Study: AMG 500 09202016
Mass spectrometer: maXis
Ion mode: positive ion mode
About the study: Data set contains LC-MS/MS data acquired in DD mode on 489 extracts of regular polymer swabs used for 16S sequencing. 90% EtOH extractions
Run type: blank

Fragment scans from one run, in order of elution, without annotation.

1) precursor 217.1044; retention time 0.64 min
- (88.0748 8)
- (122.9709 10)
- (126.9295 15)
- (133.9261 7)
- (154.9624 9)
- (171.0437 9)
- (174.9406 12)
- (193.1544 6)
- (193.2487 6)
- (196.0089 4)
- (217.1018 100)

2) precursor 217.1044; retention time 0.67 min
- (109.1006 7)
- (117.9628 11)
- (133.9295 6)
- (151.9385 9)
- (153.9352 5)
- (170.9659 10)
- (173.0853 8)
- (174.9863 8)
- (193.0664 9)
- (193.9891 6)
- (194.9811 7)
- (199.1974 11)
- (217.1033 100)

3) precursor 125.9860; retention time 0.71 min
- (84.9599 100)
- (102.9687 9)
- (125.9888 15)

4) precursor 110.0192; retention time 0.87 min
- (77.9974 7)
- (86.0076 7)
- (87.0038 84)
- (88.9880 10)
- (90.9477 6)
- (96.0104 100)
- (99.9474 11)
- (106.0208 6)
- (106.0335 6)

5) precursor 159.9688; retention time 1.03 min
- (76.9342 11)
- (97.9696 27)
- (105.9319 14)
- (107.9611 18)
- (114.9725 58)
- (118.9374 10)
- (124.9518 15)
- (125.9639 16)
- (128.9504 100)
- (129.9505 12)
- (135.9430 20)
- (135.9746 18)
- (146.9639 14)
- (153.9538 18)
- (159.9666 49)

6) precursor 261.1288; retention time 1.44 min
- (132.9938 10)
- (133.0635 7)
- (173.0945 14)
- (180.9545 7)
- (190.9585 12)
- (213.8883 12)
- (214.0284 14)
- (218.9708 8)
- (221.1407 13)
- (238.9106 11)
- (243.9146 12)
- (252.9289 14)
- (261.1290 100)

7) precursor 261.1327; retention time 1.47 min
- (117.0575 11)
- (135.1173 10)
- (156.0984 13)
- (201.9459 12)
- (223.1092 8)
- (225.0714 13)
- (238.8704 9)
- (244.1723 13)
- (254.9643 15)
- (261.1331 100)

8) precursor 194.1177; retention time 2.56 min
- (93.8978 19)
- (135.0429 36)
- (152.9406 16)
- (164.0440 5)
- (194.1154 100)

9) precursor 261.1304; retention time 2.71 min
- (87.0403 20)
- (189.1286 21)
- (207.1453 17)
- (244.1657 12)
- (259.1100 22)
- (261.1286 100)

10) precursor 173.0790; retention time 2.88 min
- (85.0644 5)
- (131.0487 15)
- (139.0222 13)
- (149.9383 21)
- (173.0799 100)

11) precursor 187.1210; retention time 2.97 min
- (117.9789 17)
- (119.9542 18)
- (123.0775 16)
- (128.9450 15)
- (135.9434 14)
- (152.9535 11)
- (163.0088 11)
- (163.9440 16)
- (181.9502 44)
- (187.1215 100)

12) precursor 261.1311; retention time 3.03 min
- (201.0844 13)
- (201.1671 3)
- (258.8759 9)
- (259.1152 15)
- (261.1304 100)

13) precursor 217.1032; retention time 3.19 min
- (106.0590 11)
- (136.9284 7)
- (156.9932 4)
- (182.0820 11)
- (192.9624 9)
- (217.1045 100)

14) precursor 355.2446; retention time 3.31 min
- (81.0742 10)
- (85.0372 13)
- (88.0841 16)
- (213.0298 13)
- (214.1397 13)
- (230.1414 14)
- (269.0810 13)
- (288.9121 11)
- (313.2104 11)
- (353.2442 12)
- (355.2413 100)

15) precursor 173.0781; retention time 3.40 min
- (110.9740 11)
- (144.9813 7)
- (150.0154 5)
- (173.0795 100)

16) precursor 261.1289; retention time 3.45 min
- (104.0578 10)
- (130.0842 7)
- (174.0406 10)
- (232.9386 7)
- (234.0871 8)
- (238.0033 11)
- (261.1314 100)

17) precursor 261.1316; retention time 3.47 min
- (160.1075 10)
- (225.1874 13)
- (254.9534 8)
- (259.1167 10)
- (261.1328 100)

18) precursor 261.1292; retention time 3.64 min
- (94.9851 13)
- (126.1002 7)
- (136.0918 8)
- (150.0644 9)
- (185.1545 9)
- (245.0964 12)
- (261.1261 100)

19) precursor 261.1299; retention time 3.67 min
- (181.0401 11)
- (222.8713 10)
- (261.1294 100)

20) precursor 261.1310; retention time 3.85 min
- (244.8884 9)
- (259.1178 15)
- (261.1314 100)

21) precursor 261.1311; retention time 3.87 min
- (203.1782 5)
- (220.8659 9)
- (244.1246 9)
- (254.8910 5)
- (259.1182 8)
- (261.1291 100)

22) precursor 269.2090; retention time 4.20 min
- (83.0844 8)
- (109.0968 8)
- (162.9063 5)
- (165.0403 9)
- (200.0252 11)
- (214.0537 3)
- (227.2513 6)
- (261.0401 9)
- (269.2082 100)

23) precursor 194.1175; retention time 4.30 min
- (131.9522 19)
- (135.0426 100)
- (138.0654 15)
- (188.9765 14)
- (194.1151 84)

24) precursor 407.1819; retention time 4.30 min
- (132.0645 13)
- (134.0983 22)
- (136.0807 19)
- (147.0751 13)
- (254.1405 19)
- (292.2871 11)
- (337.7997 10)
- (341.8335 8)
- (360.3379 13)
- (362.8059 12)
- (407.1809 100)

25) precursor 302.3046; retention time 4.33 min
- (88.0745 8)
- (106.0854 8)
- (121.0810 5)
- (180.9184 4)
- (202.9557 11)
- (214.0893 9)
- (238.8848 6)
- (258.1284 6)
- (258.2698 6)
- (283.2823 3)
- (284.2926 6)
- (302.3085 100)

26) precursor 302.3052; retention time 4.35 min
- (88.0742 14)
- (106.0817 7)
- (145.1113 5)
- (162.9021 6)
- (184.8919 5)
- (240.8754 3)
- (246.9945 5)
- (254.2940 7)
- (275.8434 5)
- (284.2915 5)
- (300.1693 5)
- (302.3076 100)

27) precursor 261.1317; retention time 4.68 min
- (141.9911 15)
- (228.8861 12)
- (259.1054 4)
- (261.1304 100)

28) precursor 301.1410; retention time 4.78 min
- (84.0790 6)
- (124.0843 4)
- (152.9981 5)
- (184.8854 8)
- (197.0108 4)
- (235.1607 5)
- (265.2527 6)
- (271.1835 6)
- (281.9182 4)
- (282.2775 7)
- (283.1786 6)
- (301.1400 100)

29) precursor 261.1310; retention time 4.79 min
- (151.1125 11)
- (251.9126 12)
- (259.1124 12)
- (261.1303 100)

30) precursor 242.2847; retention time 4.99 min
- (85.1015 10)
- (117.0937 8)
- (137.9767 5)
- (179.1492 10)
- (186.8743 6)
- (190.9910 10)
- (191.9815 6)
- (225.8952 8)
- (242.2864 100)

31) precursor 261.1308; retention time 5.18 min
- (124.0857 9)
- (254.8605 4)
- (254.9463 7)
- (259.1055 16)
- (261.1319 100)

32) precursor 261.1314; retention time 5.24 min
- (95.0840 7)
- (124.9643 10)
- (259.1100 6)
- (261.1343 100)

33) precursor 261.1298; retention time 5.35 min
- (185.1173 9)
- (241.2674 6)
- (258.7449 14)
- (259.1129 17)
- (261.1292 100)

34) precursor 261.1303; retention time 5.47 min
- (259.1212 11)
- (261.1268 100)

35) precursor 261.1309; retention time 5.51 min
- (151.1259 14)
- (236.2176 16)
- (258.9259 12)
- (261.1287 100)

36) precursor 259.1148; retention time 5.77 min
- (117.9642 14)
- (252.9561 8)
- (257.2374 9)
- (257.2709 12)
- (259.1148 100)

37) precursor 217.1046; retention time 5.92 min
- (122.0322 9)
- (156.1705 11)
- (217.1033 100)

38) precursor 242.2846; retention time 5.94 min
- (85.1012 17)
- (113.1316 6)
- (223.2029 4)
- (240.2627 5)
- (242.2809 100)

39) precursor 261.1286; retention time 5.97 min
- (175.0681 34)
- (187.1508 100)

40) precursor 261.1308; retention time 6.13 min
- (123.1229 16)
- (198.1892 10)
- (203.1751 10)
- (259.1820 15)
- (261.1297 100)
